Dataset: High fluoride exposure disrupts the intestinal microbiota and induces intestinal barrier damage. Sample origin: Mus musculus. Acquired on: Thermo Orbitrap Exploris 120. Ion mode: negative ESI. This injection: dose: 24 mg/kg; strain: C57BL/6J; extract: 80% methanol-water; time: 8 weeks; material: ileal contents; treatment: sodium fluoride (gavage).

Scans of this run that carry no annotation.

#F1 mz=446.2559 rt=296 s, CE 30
410.2863  8
408.2824  100
407.2740  13
385.1663  8
203.1713  5

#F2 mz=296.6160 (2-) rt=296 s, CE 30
497.2784  1
496.2738  3
296.6161  100
96.9600  3

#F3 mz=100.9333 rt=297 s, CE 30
100.9333  100
99.9257  1

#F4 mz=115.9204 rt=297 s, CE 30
115.9204  100
99.9256  4

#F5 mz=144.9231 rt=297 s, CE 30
100.9333  100

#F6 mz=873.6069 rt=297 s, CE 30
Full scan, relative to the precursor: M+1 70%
466.3169  6
465.3144  100

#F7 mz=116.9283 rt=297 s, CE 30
116.9282  100
99.9256  2
73.0294  1

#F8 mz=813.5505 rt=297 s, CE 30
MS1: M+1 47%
408.2822  6
407.2787  100
406.2666  4
405.2632  83

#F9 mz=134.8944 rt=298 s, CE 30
134.9216  1
134.8943  100
134.8672  4

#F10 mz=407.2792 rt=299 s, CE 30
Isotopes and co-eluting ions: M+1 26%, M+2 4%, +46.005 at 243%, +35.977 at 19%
407.4198  1
407.3914  1
407.2784  100
407.1365  1

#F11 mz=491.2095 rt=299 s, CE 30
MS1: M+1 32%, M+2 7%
491.2087  100
473.1996  5
447.2175  1
433.2626  1
429.2099  1
180.8905  2
116.9283  7
100.9334  4
96.9600  1

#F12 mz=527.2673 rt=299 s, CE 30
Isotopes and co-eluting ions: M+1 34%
527.2658  100
439.2730  1
154.9996  1
152.9956  2
96.9599  2

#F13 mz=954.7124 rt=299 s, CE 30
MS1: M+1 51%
954.7154  2
909.7095  9
908.7052  100
100.9700  4

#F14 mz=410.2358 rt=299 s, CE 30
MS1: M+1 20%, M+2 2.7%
410.2357  100
96.9598  1
79.9571  1

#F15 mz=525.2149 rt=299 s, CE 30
438.2696  18
437.2662  31
171.0060  4
153.9988  5
152.9953  100
116.9282  5
96.9599  7
78.9589  14

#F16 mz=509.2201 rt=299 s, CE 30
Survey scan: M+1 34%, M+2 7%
491.2980  4
491.1963  3
481.3221  3
473.1758  3
471.3097  4
463.3047  67
419.2103  2
391.2849  3
305.1237  22
283.2638  5
282.2510  2
281.2479  100
281.2071  3
245.0420  2
196.8956  4
178.8841  3
164.8958  4
152.9953  9
116.9283  52
100.9337  8
96.9600  9
80.9649  3
78.9591  3
76.9825  2

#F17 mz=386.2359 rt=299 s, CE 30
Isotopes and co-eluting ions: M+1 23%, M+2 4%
386.3673  1
386.2354  100
386.1310  1
386.1048  1

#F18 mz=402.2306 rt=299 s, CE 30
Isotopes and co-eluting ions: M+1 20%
402.2310  100
384.1888  1
358.3214  3
323.2549  1
322.2464  2
320.2311  1
304.2358  1
222.1574  1
210.1578  1
209.1538  1
80.9652  1
79.9572  2
63.9623  1

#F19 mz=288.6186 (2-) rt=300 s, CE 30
481.2866  1
480.2779  2
288.6187  100
96.9601  3
79.9571  1

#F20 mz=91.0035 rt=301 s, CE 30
44.9981  100

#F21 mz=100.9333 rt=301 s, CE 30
100.9334  100
73.0292  1

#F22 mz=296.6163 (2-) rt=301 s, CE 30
497.2800  1
496.2726  3
296.6161  100
96.9600  3

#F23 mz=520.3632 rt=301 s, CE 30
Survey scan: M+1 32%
520.3621  100
130.0870  6

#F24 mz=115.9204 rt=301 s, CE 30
115.9204  100
99.9256  5

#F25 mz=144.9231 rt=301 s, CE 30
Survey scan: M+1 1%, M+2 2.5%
101.9336  3
100.9334  100

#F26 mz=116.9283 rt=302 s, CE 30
116.9283  100
99.9257  1
73.0295  1

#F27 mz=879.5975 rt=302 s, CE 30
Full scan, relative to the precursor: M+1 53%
472.3141  8
471.3105  100
471.2415  6
407.2793  4

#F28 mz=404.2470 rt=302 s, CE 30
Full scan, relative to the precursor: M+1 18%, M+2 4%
404.2458  100
324.2620  2
322.2488  1
212.1740  1
79.9572  1
63.9623  1

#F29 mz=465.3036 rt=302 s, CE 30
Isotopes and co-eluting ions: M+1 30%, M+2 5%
465.3030  100
96.9599  8

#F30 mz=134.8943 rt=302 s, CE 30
134.9213  1
134.9155  1
134.8943  100
134.8675  3

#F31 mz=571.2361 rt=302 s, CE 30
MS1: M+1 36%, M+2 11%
571.2343  100
556.2126  4
553.2270  3
512.2238  1
509.2398  2
494.2118  1
491.2108  1
343.2274  1
180.8897  2
152.9954  1
116.9283  2
100.9334  12

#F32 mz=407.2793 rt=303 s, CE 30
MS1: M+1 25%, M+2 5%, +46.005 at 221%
407.4196  1
407.3912  1
407.2782  100
407.1356  1

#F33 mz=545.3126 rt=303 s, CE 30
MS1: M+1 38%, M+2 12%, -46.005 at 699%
545.3152  100
500.3092  1
499.3052  15
499.1753  1
466.2985  1
272.0890  1
254.0785  1
154.0145  2
152.9958  1
143.0465  1
116.9286  1
79.9572  1

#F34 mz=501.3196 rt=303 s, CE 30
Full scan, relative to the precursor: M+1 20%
501.3149  100
457.2951  1
439.3163  1
297.1185  2
116.9286  1

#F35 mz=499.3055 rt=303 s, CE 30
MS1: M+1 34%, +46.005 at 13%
499.3041  100
437.3067  2

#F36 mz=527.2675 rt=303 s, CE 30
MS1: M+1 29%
527.2662  100
483.2403  1
155.0000  1
152.9955  1
96.9600  1

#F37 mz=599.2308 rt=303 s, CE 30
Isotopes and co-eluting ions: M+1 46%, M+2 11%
599.2297  100
584.2082  1
581.2187  2
555.2405  1
538.2333  2
537.2304  24
519.2192  1
493.2402  2
453.3026  1
116.9282  1
100.9334  3

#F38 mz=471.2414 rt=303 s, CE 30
471.2383  100
427.3246  4

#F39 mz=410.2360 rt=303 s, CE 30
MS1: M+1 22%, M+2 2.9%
410.2352  100
384.1972  1
152.9953  1
96.9603  1
79.9572  1

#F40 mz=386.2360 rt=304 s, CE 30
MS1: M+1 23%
386.2357  100
124.0072  1

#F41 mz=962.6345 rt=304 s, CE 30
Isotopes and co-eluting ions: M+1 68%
555.3503  8
554.3467  100

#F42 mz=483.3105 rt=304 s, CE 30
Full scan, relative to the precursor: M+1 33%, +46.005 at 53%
483.3133  100
454.3043  1
453.3000  23
439.2894  1
256.2354  2
255.2324  37
227.0325  3
152.9956  5
75.0087  1

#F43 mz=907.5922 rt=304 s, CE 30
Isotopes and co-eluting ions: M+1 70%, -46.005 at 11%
500.3088  6
499.3048  100

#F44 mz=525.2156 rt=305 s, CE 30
438.2698  19
437.2664  30
171.0060  4
153.9990  6
152.9954  100
116.9283  9
78.9589  13

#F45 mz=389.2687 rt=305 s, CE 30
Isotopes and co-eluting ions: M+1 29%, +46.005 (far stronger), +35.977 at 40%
389.4015  1
389.2682  100
389.1637  1

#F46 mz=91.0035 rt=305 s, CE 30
44.9981  100

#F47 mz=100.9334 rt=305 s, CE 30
101.0244  1
100.9334  100
99.9257  1

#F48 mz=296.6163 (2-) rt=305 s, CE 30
497.2794  1
496.2718  4
296.6161  100
279.1964  1
96.9599  4

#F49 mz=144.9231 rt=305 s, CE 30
101.9336  3
100.9333  100

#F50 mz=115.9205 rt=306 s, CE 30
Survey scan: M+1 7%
115.9204  100
99.9256  5

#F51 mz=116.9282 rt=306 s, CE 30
116.9283  100
99.9257  1
73.0293  1
